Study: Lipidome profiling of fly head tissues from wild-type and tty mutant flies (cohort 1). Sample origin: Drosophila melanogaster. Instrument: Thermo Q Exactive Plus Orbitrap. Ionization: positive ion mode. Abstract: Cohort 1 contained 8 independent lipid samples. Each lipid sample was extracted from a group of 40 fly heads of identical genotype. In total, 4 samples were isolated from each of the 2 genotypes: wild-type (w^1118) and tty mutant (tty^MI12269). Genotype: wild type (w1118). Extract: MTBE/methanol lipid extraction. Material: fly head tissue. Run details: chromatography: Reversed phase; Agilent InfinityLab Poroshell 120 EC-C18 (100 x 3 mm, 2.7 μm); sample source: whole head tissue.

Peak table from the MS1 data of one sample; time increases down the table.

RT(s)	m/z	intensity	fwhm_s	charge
398	500.281	1.3e5	14	-
398	370.100	5.1e4	25	-
399	418.222	4.3e5	13	-
399	448.214	2.1e5	12	1
399	413.176	1.8e5	13	1
399	435.158	6.2e4	13	-
399	412.180	5.9e4	4	-
399	447.217	5.3e4	12	-
400	790.379	3.0e5	9	-
400	369.170	2.7e5	12	1
400	465.371	1.3e5	12	-
400	431.187	6.3e4	12	-
400	486.285	5.5e4	11	-
401	476.245	7.5e4	13	-
401	419.226	1.1e5	13	-
401	485.148	6.5e4	9	-
402	303.163	1.1e5	11	-
402	324.142	9.9e4	10	-
403	403.280	6.1e4	9	1
404	360.087	6.6e4	11	1
404	553.204	5.1e4	12	-
405	389.264	1.3e5	12	-
405	347.217	6.4e4	12	-
406	446.237	1.1e5	21	1
406	531.223	7.9e4	13	1
407	343.061	5.4e4	10	-
407	449.149	6.9e4	15	1
408	399.144	5.9e4	42	-
409	466.175	1.4e5	14	-
409	508.287	5.3e4	13	1
417	359.207	7.6e4	38	1
418	394.244	6.3e4	48	-
419	373.165	7.3e4	17	-
420	313.238	5.0e4	16	-
421	395.147	6.4e4	22	-
421	432.202	5.1e4	14	1
422	370.295	5.9e4	13	-
422	355.154	7.1e4	17	-
422	356.280	6.4e4	13	1
424	420.202	4.2e5	13	-
424	403.175	4.1e5	13	1
426	421.205	1.1e5	13	-
430	329.005	3.2e5	63	-
430	346.223	7.3e4	12	-
432	331.002	1.1e5	57	-
433	327.008	3.3e5	60	-
434	302.196	6.0e4	88	-
437	423.142	8.6e4	19	-
441	331.300	1.1e5	37	1
442	337.105	5.4e5	52	1
442	332.297	4.1e5	39	1
442	402.228	1.3e5	51	-
443	624.208	3.1e5	24	1
443	376.304	7.1e4	37	-
443	594.161	5.2e4	12	-
444	301.285	2.6e5	12	1
444	307.248	1.6e5	68	-
444	352.252	7.2e4	10	1
444	629.163	5.5e4	24	1
444	317.172	5.1e4	38	-
445	441.155	3.0e5	13	1
445	479.111	1.4e5	12	-
445	415.212	6.6e4	18	1
448	486.213	1.3e5	13	-
449	305.303	1.3e5	16	1
450	696.265	1.1e5	13	-
452	324.275	7.6e4	65	-
452	508.350	5.0e4	13	1
452	438.271	1.3e5	13	1
453	409.281	3.7e5	12	1
453	522.365	8.4e4	12	1
453	428.147	6.0e4	12	-
453	590.207	5.6e4	17	-
453	464.196	5.8e4	13	1
455	325.159	5.1e4	13	-
457	479.196	5.0e4	13	-
458	336.157	1.3e5	12	1
458	390.170	1.1e5	11	1
458	633.351	1.0e5	12	1
458	412.152	7.0e4	10	-
458	307.152	6.8e4	50	-
458	354.285	1.4e5	46	-
458	396.217	5.7e4	16	1
459	372.160	8.0e4	13	-
459	365.277	5.9e4	12	-
461	331.130	7.7e4	12	-
462	343.295	3.4e5	14	-
463	425.149	2.0e5	11	1
463	344.299	7.1e4	14	-
464	418.235	1.1e5	15	1
464	484.254	7.3e4	15	-
464	332.280	5.2e4	36	1
466	409.237	1.0e5	22	1
466	460.282	8.1e4	15	-
466	344.136	7.5e4	12	-
466	382.316	1.6e5	39	-
466	301.216	8.8e4	29	-
467	304.285	3.6e5	18	1
468	343.133	2.9e5	14	-
468	373.177	1.2e5	13	-
468	383.125	5.0e4	12	1
468	320.243	5.0e4	33	-
468	370.295	5.0e4	18	-
469	302.305	7.2e4	16	1
469	325.143	5.9e4	20	1
469	698.180	6.6e4	15	-
470	617.180	3.9e5	17	1
470	614.181	6.6e4	15	-
470	470.303	5.5e4	13	-
471	441.372	9.1e4	13	-
471	678.177	6.5e4	21	-
471	456.287	6.3e4	11	-
472	456.391	5.8e4	13	-
473	310.201	1.6e5	29	-
473	322.259	1.0e5	39	-
473	386.209	9.0e4	11	-
473	311.126	2.3e5	18	1
473	455.388	2.1e5	13	-
473	369.182	1.4e5	12	1
474	444.142	5.0e4	16	-
474	302.139	1.1e5	28	1
474	305.232	7.7e4	26	1
474	353.138	4.9e4	12	1
475	469.403	1.2e5	14	-
476	360.328	8.1e4	27	-
476	441.154	8.0e4	11	-
476	414.183	5.3e4	22	-
477	458.303	6.5e4	10	2
478	352.321	7.6e4	19	1
478	327.078	4.2e5	22	1
478	436.291	9.1e4	13	-
478	495.340	6.6e4	10	-
478	349.141	6.0e4	14	-
478	517.354	4.9e4	9	-
479	437.374	5.9e4	12	-
479	740.433	5.0e4	11	1
479	433.889	2.1e5	23	-
480	330.227	6.0e4	18	1
480	428.199	5.1e4	20	-
480	431.892	2.8e5	23	-
480	810.521	5.6e4	12	1
481	307.094	1.2e5	26	-
481	331.188	7.6e4	22	-
481	452.870	5.4e5	23	1
481	445.918	4.4e5	23	1
481	300.309	4.3e5	12	1
481	451.909	2.9e5	23	1
481	456.864	2.0e5	22	-
481	429.895	1.5e5	22	-
481	844.281	7.5e4	19	1
481	928.620	6.3e4	11	1
481	392.766	5.3e4	12	-
481	451.816	5.2e4	8	-
482	477.943	1.5e5	23	-
482	766.495	1.1e5	13	-
482	473.327	8.7e4	12	2
482	335.258	8.6e4	17	1
482	414.277	1.4e5	11	-
482	479.940	6.7e4	22	-
482	458.861	5.1e4	19	-
484	884.594	1.3e5	13	1
484	470.841	7.3e4	23	-
484	451.314	9.2e4	11	-
484	414.779	5.9e4	11	-
485	475.946	1.9e5	24	-
485	435.886	9.7e4	23	1
485	429.301	9.3e4	11	-
485	468.844	8.4e4	21	-
486	450.873	2.9e5	23	1
486	650.138	6.9e4	15	-
486	840.568	2.3e5	12	1
486	722.468	2.0e5	13	1
487	436.879	2.2e5	23	-
487	473.949	1.2e5	21	-
487	448.918	8.4e4	23	-
487	407.288	7.0e4	10	-
487	577.277	5.9e4	18	-
488	445.278	2.3e5	20	-
488	429.803	5.9e4	8	-
488	796.541	3.6e5	13	1
488	595.288	1.2e5	20	-
489	311.258	1.5e5	24	-
489	319.169	8.5e4	11	1
489	320.919	5.0e4	24	-
489	332.331	5.2e5	12	1
489	678.442	3.2e5	13	-
489	381.110	1.3e5	18	1
489	556.442	7.3e4	13	-
489	416.258	5.9e4	9	1
489	707.282	5.4e4	12	1
490	328.215	1.3e5	14	1
490	571.288	1.6e5	18	1
490	374.196	1.1e5	23	-
490	359.161	6.3e4	9	-
491	337.180	1.4e5	12	-
491	354.206	1.3e5	11	-
491	512.416	1.2e5	14	1
491	679.445	1.2e5	13	1
491	318.300	9.0e4	19	1
491	636.399	8.4e4	12	1
